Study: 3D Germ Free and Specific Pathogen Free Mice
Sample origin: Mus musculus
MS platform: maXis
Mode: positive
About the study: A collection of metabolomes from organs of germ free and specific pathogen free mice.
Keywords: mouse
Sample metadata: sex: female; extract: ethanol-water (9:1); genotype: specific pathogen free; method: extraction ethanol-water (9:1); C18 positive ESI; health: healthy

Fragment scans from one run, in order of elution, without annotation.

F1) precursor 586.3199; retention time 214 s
mz[86.0999]=25, mz[171.1502]=39, mz[199.1457]=45, mz[213.0619]=37, mz[230.0759]=100, mz[231.0818]=25, mz[328.1781]=28, mz[343.1599]=32, mz[357.2107]=57, mz[428.2463]=26

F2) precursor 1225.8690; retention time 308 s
mz[355.2618]=52, mz[356.2681]=26, mz[357.2693]=13, mz[373.2728]=100, mz[374.2767]=54, mz[391.2816]=70, mz[409.2927]=42, mz[410.3013]=13, mz[817.5801]=40, mz[818.5875]=16

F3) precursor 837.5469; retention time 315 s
mz[186.1245]=6, mz[251.1105]=8, mz[372.1618]=8, mz[429.2640]=100, mz[429.3434]=6, mz[430.2634]=48, mz[431.2741]=97, mz[432.2782]=34, mz[447.2718]=13, mz[743.3323]=8

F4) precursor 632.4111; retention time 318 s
mz[155.1419]=16, mz[191.1811]=29, mz[355.2703]=23, mz[358.1681]=16, mz[373.2726]=40, mz[399.3266]=19, mz[419.2673]=21, mz[431.2784]=45, mz[432.2822]=24, mz[632.4067]=100

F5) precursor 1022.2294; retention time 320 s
mz[355.2745]=15, mz[373.2716]=66, mz[374.2836]=19, mz[391.2827]=100, mz[391.3413]=19, mz[392.2832]=24, mz[407.2105]=16, mz[431.2738]=22, mz[817.5835]=79, mz[818.5866]=51

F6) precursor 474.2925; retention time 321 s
mz[147.1147]=18, mz[316.1862]=14, mz[373.2707]=12, mz[429.2355]=12, mz[431.2756]=100, mz[432.2339]=14, mz[432.2781]=29, mz[433.2826]=13, mz[446.7759]=12, mz[447.2448]=22

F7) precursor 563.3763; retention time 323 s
mz[151.1200]=14, mz[189.1708]=13, mz[215.1201]=12, mz[255.2134]=13, mz[293.1274]=12, mz[432.3572]=15, mz[436.9989]=13, mz[488.3048]=12, mz[530.2900]=12, mz[563.3764]=100

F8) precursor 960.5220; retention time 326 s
mz[145.0483]=21, mz[163.0599]=44, mz[203.1761]=20, mz[219.1735]=18, mz[321.0785]=22, mz[423.3628]=64, mz[424.3662]=63, mz[441.3733]=100, mz[442.3752]=41, mz[599.3904]=28

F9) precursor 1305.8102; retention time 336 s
mz[489.2358]=47, mz[490.2467]=16, mz[491.2310]=14, mz[839.5591]=57, mz[840.5665]=28, mz[862.5546]=12, mz[897.5237]=100, mz[898.5226]=73, mz[899.5181]=45, mz[900.5222]=21

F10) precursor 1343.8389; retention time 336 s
mz[448.2784]=10, mz[626.0476]=15, mz[687.3481]=9, mz[838.7706]=10, mz[839.5615]=100, mz[839.6510]=11, mz[840.5685]=67, mz[841.5739]=16, mz[935.4906]=10, mz[936.5145]=21

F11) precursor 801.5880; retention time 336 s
mz[245.1558]=11, mz[259.1753]=8, mz[313.2101]=9, mz[319.2318]=14, mz[338.2574]=10, mz[355.2639]=100, mz[356.2660]=33, mz[373.2740]=68, mz[374.2772]=22, mz[391.2805]=8

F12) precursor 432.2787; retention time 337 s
mz[107.0992]=49, mz[145.1014]=67, mz[147.1270]=48, mz[151.0248]=42, mz[161.1336]=49, mz[165.0484]=49, mz[228.0979]=46, mz[394.2701]=45, mz[413.2971]=69, mz[432.2785]=100

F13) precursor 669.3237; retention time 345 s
mz[110.0486]=16, mz[404.0796]=15, mz[425.2279]=18, mz[493.2917]=100, mz[494.2931]=27, mz[495.2948]=17, mz[564.0300]=17, mz[569.2635]=17, mz[585.3301]=17, mz[669.3243]=77

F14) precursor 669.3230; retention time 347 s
mz[115.0379]=15, mz[227.0543]=15, mz[355.1048]=18, mz[449.2720]=16, mz[473.5793]=17, mz[493.2878]=100, mz[494.2955]=35, mz[509.2852]=22, mz[518.2334]=16, mz[669.3204]=84

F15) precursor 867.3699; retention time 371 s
mz[164.9282]=4, mz[203.1178]=7, mz[295.0537]=3, mz[437.1897]=3, mz[438.2030]=5, mz[453.1660]=100, mz[453.2345]=8, mz[454.1695]=27, mz[455.1625]=12, mz[456.1684]=7

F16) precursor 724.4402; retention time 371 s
mz[104.1107]=11, mz[110.0675]=10, mz[129.0631]=10, mz[130.0723]=9, mz[283.7125]=9, mz[290.0726]=9, mz[312.8057]=11, mz[437.1927]=100, mz[438.2016]=38, mz[669.6555]=10

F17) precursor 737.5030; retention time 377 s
mz[248.1115]=10, mz[254.9621]=11, mz[329.1658]=12, mz[330.7618]=10, mz[345.1889]=10, mz[405.3359]=11, mz[437.2003]=14, mz[441.3268]=11, mz[605.2495]=12, mz[737.5039]=100

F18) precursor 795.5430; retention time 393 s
mz[121.1049]=19, mz[125.0923]=22, mz[155.0083]=21, mz[437.2023]=22, mz[454.1900]=18, mz[505.2381]=20, mz[616.1617]=18, mz[623.0371]=22, mz[676.1682]=18, mz[795.5440]=100

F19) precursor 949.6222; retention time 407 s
mz[104.1058]=12, mz[184.0729]=11, mz[313.2700]=2, mz[478.3241]=5, mz[496.3409]=100, mz[496.4000]=4, mz[497.3417]=37, mz[498.3492]=9, mz[518.3247]=9, mz[519.3264]=5

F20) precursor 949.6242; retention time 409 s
mz[104.1052]=22, mz[105.0825]=8, mz[184.0708]=11, mz[459.2469]=7, mz[496.3390]=100, mz[496.4278]=7, mz[497.3452]=24, mz[498.3474]=12, mz[518.3174]=23, mz[519.3292]=9

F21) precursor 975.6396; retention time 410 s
mz[104.1064]=8, mz[184.0708]=13, mz[459.2455]=9, mz[495.2347]=8, mz[496.2660]=10, mz[496.3398]=100, mz[497.3466]=41, mz[498.3421]=9, mz[518.3181]=40, mz[519.3185]=17

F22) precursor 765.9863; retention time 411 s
mz[104.1073]=17, mz[457.7003]=20, mz[458.3852]=15, mz[496.3326]=17, mz[514.2545]=15, mz[518.3190]=100, mz[519.3260]=46, mz[519.4153]=18, mz[540.2980]=17, mz[763.4928]=16

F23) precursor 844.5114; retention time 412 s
mz[104.1076]=22, mz[217.0341]=12, mz[219.1330]=13, mz[287.1411]=11, mz[339.2861]=20, mz[459.2493]=37, mz[518.3193]=100, mz[518.3884]=12, mz[519.2112]=12, mz[519.3286]=17

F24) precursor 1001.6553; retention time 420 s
mz[86.0993]=9, mz[104.1054]=9, mz[247.0441]=9, mz[337.2821]=10, mz[418.1328]=9, mz[480.3452]=10, mz[522.3523]=100, mz[523.3539]=18, mz[544.3341]=25, mz[705.4283]=9

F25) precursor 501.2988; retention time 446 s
mz[78.0401]=5, mz[195.0049]=8, mz[341.3073]=15, mz[361.9708]=5, mz[378.9652]=5, mz[402.9302]=5, mz[443.2536]=14, mz[461.2635]=100, mz[462.2654]=11, mz[499.1935]=5

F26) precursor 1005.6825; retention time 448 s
mz[184.0754]=9, mz[482.3214]=9, mz[506.3529]=7, mz[524.3700]=100, mz[524.4260]=13, mz[525.3756]=43, mz[526.3791]=8, mz[547.3594]=13, mz[547.8046]=7, mz[778.1731]=8

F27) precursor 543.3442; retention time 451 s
mz[86.0945]=8, mz[102.0582]=9, mz[104.1058]=30, mz[171.1017]=8, mz[487.2792]=100, mz[488.2799]=19, mz[506.3569]=8, mz[540.3912]=8, mz[541.3358]=16, mz[541.4057]=11

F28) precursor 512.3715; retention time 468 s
mz[143.0169]=28, mz[193.1154]=18, mz[202.1157]=17, mz[230.1334]=44, mz[311.1933]=23, mz[337.2392]=17, mz[341.3035]=93, mz[342.3055]=49, mz[348.2409]=100, mz[348.7421]=54

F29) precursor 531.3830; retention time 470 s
mz[104.1108]=16, mz[143.0139]=12, mz[164.9232]=16, mz[169.1029]=16, mz[204.0732]=11, mz[206.0916]=15, mz[224.0543]=11, mz[315.1625]=12, mz[515.0082]=11, mz[531.3900]=100

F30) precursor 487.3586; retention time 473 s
mz[118.9642]=13, mz[121.0963]=10, mz[159.0338]=12, mz[197.1445]=13, mz[311.1861]=10, mz[341.2007]=10, mz[343.2085]=11, mz[383.1523]=11, mz[387.3074]=11, mz[487.3627]=100

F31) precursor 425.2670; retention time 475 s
mz[82.9802]=15, mz[108.0891]=13, mz[118.0726]=21, mz[121.1006]=17, mz[131.0832]=15, mz[132.8622]=25, mz[153.1947]=15, mz[253.1434]=16, mz[339.1512]=18, mz[425.2658]=100

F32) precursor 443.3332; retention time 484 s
mz[90.0491]=11, mz[105.0681]=11, mz[106.0730]=14, mz[125.1056]=12, mz[139.0712]=12, mz[179.1746]=13, mz[185.1114]=12, mz[378.2769]=12, mz[407.3227]=14, mz[443.3326]=100

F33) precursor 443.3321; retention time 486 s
mz[175.1425]=12, mz[178.1279]=12, mz[263.2362]=13, mz[322.2668]=12, mz[331.1522]=12, mz[341.1894]=14, mz[377.2763]=14, mz[378.2726]=17, mz[426.2537]=13, mz[443.3333]=100

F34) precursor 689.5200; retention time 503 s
mz[240.1293]=15, mz[241.1268]=21, mz[354.2667]=31, mz[355.2700]=32, mz[359.2429]=100, mz[359.7448]=51, mz[360.2409]=53, mz[360.7436]=15, mz[361.2409]=15, mz[479.2437]=11

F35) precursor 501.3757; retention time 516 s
mz[98.9890]=11, mz[162.1371]=12, mz[218.1223]=9, mz[251.1170]=10, mz[307.1328]=9, mz[411.3129]=10, mz[439.2465]=9, mz[481.9003]=10, mz[499.3908]=10, mz[501.3742]=100

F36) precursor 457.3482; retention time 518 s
mz[135.1106]=10, mz[183.0781]=9, mz[200.1367]=11, mz[225.0731]=10, mz[265.2487]=13, mz[362.3189]=9, mz[366.3408]=12, mz[401.1526]=10, mz[439.2466]=9, mz[457.3528]=100

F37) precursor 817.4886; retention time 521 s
mz[184.0724]=39, mz[373.1834]=11, mz[379.2807]=100, mz[380.2827]=18, mz[389.1742]=16, mz[417.1926]=11, mz[445.2022]=20, mz[446.2059]=18, mz[457.2721]=13, mz[459.2777]=13

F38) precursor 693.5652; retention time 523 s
mz[190.9007]=10, mz[271.2464]=14, mz[337.1616]=22, mz[337.2700]=100, mz[338.2731]=32, mz[339.1615]=12, mz[378.3078]=10, mz[379.2803]=67, mz[380.2867]=17, mz[691.4727]=15

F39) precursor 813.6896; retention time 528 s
mz[107.9732]=10, mz[116.1193]=8, mz[181.1143]=11, mz[184.0728]=100, mz[185.0756]=9, mz[195.1065]=10, mz[420.2784]=8, mz[498.2651]=13, mz[526.2833]=8, mz[632.8400]=8

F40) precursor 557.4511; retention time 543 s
mz[196.1212]=16, mz[217.0517]=14, mz[301.1248]=13, mz[301.2101]=100, mz[301.3560]=16, mz[302.1467]=16, mz[302.2099]=42, mz[343.0239]=14, mz[393.3036]=14, mz[421.2978]=14

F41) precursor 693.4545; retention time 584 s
mz[87.0415]=13, mz[242.2814]=12, mz[311.3170]=13, mz[437.2163]=22, mz[505.3439]=21, mz[507.3516]=13, mz[691.0695]=15, mz[691.4409]=21, mz[691.4940]=22, mz[693.4529]=100

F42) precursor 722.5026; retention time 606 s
mz[87.0424]=4, mz[184.0698]=5, mz[551.3272]=8, mz[559.3516]=4, mz[607.3907]=10, mz[608.3947]=6, mz[663.4576]=13, mz[664.4564]=9, mz[685.4329]=100, mz[686.4339]=11

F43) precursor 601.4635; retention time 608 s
mz[80.9483]=9, mz[140.0811]=9, mz[184.8951]=9, mz[221.1386]=10, mz[231.0072]=11, mz[375.2126]=8, mz[384.3509]=10, mz[470.9613]=9, mz[526.1600]=9, mz[601.4655]=100

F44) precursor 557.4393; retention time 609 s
mz[115.0892]=13, mz[140.1472]=11, mz[162.9176]=12, mz[184.9062]=11, mz[255.0160]=12, mz[256.2587]=12, mz[268.1191]=11, mz[295.0915]=12, mz[372.1735]=11, mz[557.4369]=100

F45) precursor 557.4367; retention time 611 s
mz[161.1160]=7, mz[221.0766]=9, mz[282.9730]=8, mz[357.1626]=8, mz[374.2739]=8, mz[413.3024]=9, mz[420.9716]=8, mz[480.7223]=8, mz[555.1382]=10, mz[557.4373]=100

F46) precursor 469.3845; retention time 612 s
mz[79.0530]=12, mz[93.0676]=11, mz[111.1168]=11, mz[112.0618]=12, mz[168.9914]=12, mz[215.0997]=12, mz[338.1154]=10, mz[352.2598]=12, mz[442.1125]=12, mz[469.3841]=100

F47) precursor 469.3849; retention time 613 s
mz[109.1040]=8, mz[132.1001]=9, mz[135.0084]=9, mz[173.0886]=8, mz[195.0954]=8, mz[254.2481]=8, mz[328.9311]=7, mz[413.3428]=6, mz[467.3146]=8, mz[469.3841]=100

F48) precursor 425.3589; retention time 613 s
mz[119.0811]=10, mz[150.1345]=11, mz[175.0714]=10, mz[183.0429]=14, mz[199.1505]=12, mz[240.9155]=10, mz[259.1272]=12, mz[289.2166]=14, mz[392.2439]=11, mz[425.3575]=100

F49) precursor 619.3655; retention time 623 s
mz[140.9628]=11, mz[219.0070]=11, mz[222.9757]=12, mz[247.1982]=11, mz[297.2779]=13, mz[316.1869]=13, mz[424.2211]=12, mz[483.0709]=12, mz[617.4349]=12, mz[619.3692]=100

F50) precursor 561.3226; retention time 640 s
mz[178.0695]=15, mz[235.0219]=14, mz[242.8479]=22, mz[282.2809]=14, mz[310.3085]=23, mz[457.2753]=15, mz[559.3840]=41, mz[559.5156]=88, mz[559.6226]=20, mz[561.3223]=100

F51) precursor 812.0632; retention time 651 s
mz[87.0418]=86, mz[200.1199]=100, mz[200.1479]=45, mz[203.1248]=38, mz[206.8917]=35, mz[258.1615]=38, mz[261.1706]=55, mz[276.1768]=31, mz[342.7415]=32, mz[477.7949]=34

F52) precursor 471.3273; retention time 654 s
mz[107.9671]=15, mz[148.0302]=11, mz[175.9617]=12, mz[235.0341]=12, mz[305.7095]=16, mz[353.1861]=14, mz[361.2070]=10, mz[386.9629]=12, mz[415.2690]=10, mz[471.3328]=100

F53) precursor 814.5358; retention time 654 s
mz[87.0424]=36, mz[200.1191]=61, mz[203.1308]=24, mz[229.1386]=29, mz[258.1623]=32, mz[287.1831]=33, mz[485.1879]=17, mz[812.0585]=45, mz[812.5587]=22, mz[814.5328]=100

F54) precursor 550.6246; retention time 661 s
mz[158.9631]=14, mz[177.0705]=16, mz[193.0017]=12, mz[256.2677]=14, mz[263.1929]=19, mz[264.2042]=13, mz[313.1797]=100, mz[314.1847]=34, mz[388.8845]=12, mz[550.6300]=45

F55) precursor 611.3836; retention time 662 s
mz[110.1029]=16, mz[313.1222]=15, mz[313.1800]=75, mz[322.9630]=15, mz[331.1666]=18, mz[553.3898]=100, mz[554.3941]=31, mz[565.5604]=22, mz[609.5037]=16, mz[611.3804]=69

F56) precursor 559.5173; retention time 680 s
mz[107.9631]=14, mz[158.9637]=12, mz[158.9938]=12, mz[216.9263]=15, mz[227.0518]=16, mz[240.9407]=12, mz[372.1701]=13, mz[437.2411]=13, mz[515.3133]=33, mz[559.5156]=100

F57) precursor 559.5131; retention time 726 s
mz[120.0027]=34, mz[145.0153]=35, mz[157.1266]=33, mz[218.9126]=33, mz[226.9504]=33, mz[436.1769]=34, mz[474.3240]=34, mz[515.3141]=69, mz[557.3560]=36, mz[559.5203]=100

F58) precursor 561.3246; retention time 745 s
mz[146.9085]=20, mz[184.8908]=22, mz[218.9196]=17, mz[265.0079]=18, mz[301.0438]=20, mz[439.1984]=17, mz[477.8179]=19, mz[559.3807]=100, mz[559.5172]=97, mz[561.3231]=68

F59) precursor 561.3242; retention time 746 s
mz[174.9457]=18, mz[249.0553]=15, mz[285.1313]=17, mz[421.2461]=20, mz[457.2679]=22, mz[493.0311]=15, mz[515.3185]=22, mz[559.3793]=44, mz[559.5165]=100, mz[561.3181]=61

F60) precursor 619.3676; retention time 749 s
mz[102.9437]=17, mz[148.0352]=20, mz[317.0462]=18, mz[327.1853]=17, mz[405.2702]=19, mz[481.2679]=21, mz[573.3701]=18, mz[574.3583]=23, mz[617.4102]=20, mz[619.3638]=100
